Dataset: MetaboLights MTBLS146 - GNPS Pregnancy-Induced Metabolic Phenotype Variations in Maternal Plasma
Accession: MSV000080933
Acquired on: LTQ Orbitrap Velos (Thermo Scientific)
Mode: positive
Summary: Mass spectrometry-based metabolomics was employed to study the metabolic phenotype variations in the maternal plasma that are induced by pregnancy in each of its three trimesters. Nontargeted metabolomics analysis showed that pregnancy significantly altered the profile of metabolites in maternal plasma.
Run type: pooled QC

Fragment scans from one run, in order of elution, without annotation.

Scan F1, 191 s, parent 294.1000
132.1033	18
133.0952	10
160.0531	100
161.0704	73
247.1105	7
248.1334	11

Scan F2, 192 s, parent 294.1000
132.0964	18
133.0787	9
160.0258	100
161.0499	76
247.1010	6
248.1091	13

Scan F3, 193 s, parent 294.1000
132.0592	17
133.0605	5
160.0597	100
161.0266	45
247.1235	8
248.1549	6

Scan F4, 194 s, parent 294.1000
132.0854	19
133.0733	8
160.0543	100
161.0625	64
247.1484	7
248.1232	9

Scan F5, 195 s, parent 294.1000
132.1087	19
133.0696	6
160.0937	100
161.0661	43
247.1501	8
248.1600	6

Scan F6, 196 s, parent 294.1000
132.0686	18
133.0522	9
160.0780	100
161.0502	71
247.1265	6
248.1333	11

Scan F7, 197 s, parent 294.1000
132.0986	19
133.1041	5
160.0854	100
161.0605	39
247.1837	9
248.1319	6

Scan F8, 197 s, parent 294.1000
132.0778	18
133.0898	7
160.0960	100
161.0772	56
247.1445	8
248.1516	9

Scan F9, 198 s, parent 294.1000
132.1233	16
133.0748	6
160.0796	100
161.0947	49
247.1412	7
248.1789	7

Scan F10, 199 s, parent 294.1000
132.0847	16
133.0780	5
160.0695	100
161.0487	44
247.1309	8
248.1280	6

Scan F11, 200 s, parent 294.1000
132.1168	18
133.1071	9
160.1102	100
161.0958	65
247.1612	7
248.2121	8

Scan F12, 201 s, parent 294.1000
132.0906	18
133.0841	9
160.0629	100
161.0423	66
247.1447	6
248.1201	10

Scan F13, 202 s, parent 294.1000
132.0619	17
133.0836	9
160.0544	100
161.0575	60
247.1153	7
248.1135	9

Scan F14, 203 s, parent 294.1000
132.1053	17
133.0880	9
160.1113	100
161.0967	68
247.1437	7
248.1555	10

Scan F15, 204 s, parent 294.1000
132.1104	18
133.1088	11
160.1031	100
161.0603	76
247.1522	6
248.1514	11

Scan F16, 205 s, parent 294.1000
132.0494	17
133.0958	8
160.0426	100
161.0354	62
247.0874	6
248.1045	8

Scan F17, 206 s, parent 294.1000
132.0722	17
133.0823	8
160.0423	100
161.0396	68
247.0684	5
248.1467	10

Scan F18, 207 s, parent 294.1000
132.0952	18
133.0922	6
160.0953	100
161.0608	46
247.1332	8
248.1446	7

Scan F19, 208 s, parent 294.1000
132.0927	18
133.0826	6
160.0453	100
161.0625	54
247.1265	8
248.0952	8

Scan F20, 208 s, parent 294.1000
132.0962	20
133.0623	11
160.0459	100
161.0445	82
247.1186	6
248.1162	13

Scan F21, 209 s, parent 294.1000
132.0977	17
133.1160	8
160.0818	100
161.0637	57
247.1493	8
248.1187	9

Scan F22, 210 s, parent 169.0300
125.9786	10
127.0615	2
141.0169	100
142.1380	2
151.0109	4
152.0093	33

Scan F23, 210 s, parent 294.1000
132.1246	19
133.1203	11
160.1100	100
161.0994	87
247.1989	7
248.2024	12

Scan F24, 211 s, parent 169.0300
126.0290	10
141.0168	100
151.0136	3
151.9898	32

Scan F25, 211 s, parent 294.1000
132.0739	19
133.0882	10
160.0728	100
161.0629	79
247.1208	5
248.1131	11

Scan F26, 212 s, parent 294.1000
132.0981	18
133.0986	10
160.0563	100
161.0712	74
247.1295	5
248.1224	13

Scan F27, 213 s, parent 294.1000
132.0919	16
133.0890	8
160.0848	100
161.0667	62
247.1039	6
248.1268	8

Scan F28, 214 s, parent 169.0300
126.1255	10
141.0105	100
150.9999	5
151.9779	36

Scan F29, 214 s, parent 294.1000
132.1281	16
133.1407	9
160.0871	100
161.0818	66
247.1508	6
248.1564	9

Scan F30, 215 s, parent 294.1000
132.1162	16
133.0900	7
160.0965	100
161.0768	59
247.1384	6
248.1372	8

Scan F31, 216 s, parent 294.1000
132.0667	18
133.0858	7
160.0405	100
161.0653	56
247.1116	7
248.1185	7

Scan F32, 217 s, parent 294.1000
132.1144	19
133.0994	10
160.1102	100
161.0622	73
247.1377	7
248.1563	11

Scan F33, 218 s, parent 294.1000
132.0849	19
133.0575	6
160.0678	100
161.0313	48
247.1336	9
248.1255	7

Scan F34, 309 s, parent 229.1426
101.0832	3
111.1021	7
129.1003	39
141.1789	5
142.1167	14
147.1097	48
170.1134	2
193.1716	13
211.1726	100
211.9925	2

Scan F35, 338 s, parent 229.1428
83.1135	5
111.1445	8
129.1020	36
141.1311	4
142.1409	9
147.1032	45
185.1392	2
193.1693	11
211.1742	100

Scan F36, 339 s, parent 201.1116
111.0668	30
129.0831	98
147.0329	7
155.0642	3
183.0508	100

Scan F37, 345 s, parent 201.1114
101.0932	3
111.0616	30
129.0720	97
147.0765	8
153.0785	2
155.1008	2
165.1190	3
183.1092	100

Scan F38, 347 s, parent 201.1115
101.0775	4
111.0591	32
129.0620	94
147.0443	7
155.0784	2
165.0669	2
183.0840	100

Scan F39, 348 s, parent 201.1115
101.0774	4
111.0769	32
129.0504	95
147.0664	7
153.0658	2
155.1075	2
165.0976	3
183.0757	100

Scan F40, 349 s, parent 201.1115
101.0841	6
111.0603	32
129.0223	96
147.0732	6
153.0395	2
155.0360	2
165.0928	3
183.0730	100
183.7951	3

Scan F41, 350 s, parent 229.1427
111.1347	8
129.1013	42
141.1113	5
142.1438	8
147.1168	48
193.1583	11
211.1587	100

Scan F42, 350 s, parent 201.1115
111.0893	30
129.0840	98
147.0845	7
153.0916	2
155.0416	3
165.1870	2
183.1060	100

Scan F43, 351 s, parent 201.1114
101.0645	4
111.0972	29
129.0686	100
147.0600	8
155.0246	2
165.1080	3
183.0869	96

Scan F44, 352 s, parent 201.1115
101.1218	4
111.1112	30
129.0968	96
147.0457	7
155.1376	3
165.1101	2
183.1184	100

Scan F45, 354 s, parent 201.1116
111.0749	32
129.1012	100
147.0523	9
153.1619	2
155.0541	4
165.1048	2
183.1024	100

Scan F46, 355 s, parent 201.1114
101.0743	4
111.0620	31
129.0701	94
147.1225	8
154.9230	2
165.0693	3
183.0704	100

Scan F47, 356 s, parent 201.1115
101.1202	4
111.0999	29
129.0936	100
147.0746	6
153.1900	2
155.0108	3
165.1599	3
183.1481	99

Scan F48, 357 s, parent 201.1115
111.1052	29
129.0736	100
147.0838	8
154.9401	3
173.1114	2
183.1113	96

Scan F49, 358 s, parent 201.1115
111.0783	29
129.0696	99
147.0842	7
155.0699	2
165.0412	2
173.1767	3
183.1274	100

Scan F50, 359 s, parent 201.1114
111.0835	28
129.0627	97
147.0617	8
155.0077	3
165.0316	2
172.9866	2
183.0919	100

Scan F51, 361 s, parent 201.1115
111.0751	30
129.0803	98
147.1161	8
153.2028	3
154.9766	2
165.1156	2
183.0892	100

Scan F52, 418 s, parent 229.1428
129.1036	42
141.0822	5
142.1512	8
147.0941	48
183.0508	2
193.1359	13
211.1323	100

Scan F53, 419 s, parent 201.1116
101.1083	3
111.0480	27
129.1018	97
147.0535	7
153.0649	3
155.0253	3
165.1014	2
183.0821	100

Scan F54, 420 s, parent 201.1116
111.0865	28
129.1015	100
147.0698	7
153.1057	2
154.9498	3
165.1059	2
169.0663	3
173.1931	2
183.1129	97

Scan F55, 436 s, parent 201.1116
101.1071	5
111.0946	28
129.0708	100
147.0560	8
153.0804	2
155.0708	3
165.1706	2
169.1241	3
183.1157	100

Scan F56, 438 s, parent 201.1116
101.0316	5
111.0632	30
129.0486	97
147.0447	7
153.0914	2
155.1070	3
165.1740	3
169.0890	3
173.0316	3
183.0487	100

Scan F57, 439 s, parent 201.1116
111.1074	31
129.1065	97
155.1750	4
169.1222	3
183.1204	100

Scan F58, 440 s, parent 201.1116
101.0821	4
111.0859	29
129.0313	99
147.0614	8
154.9673	4
165.0530	2
169.0064	3
183.0611	100

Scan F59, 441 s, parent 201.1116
101.0907	4
111.1012	28
129.1021	100
147.1068	7
155.1061	4
165.1058	3
169.0400	3
183.0872	97

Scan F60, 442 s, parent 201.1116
111.1100	27
129.1013	100
147.1036	8
155.0553	3
169.0740	3
173.1333	2
183.1256	96
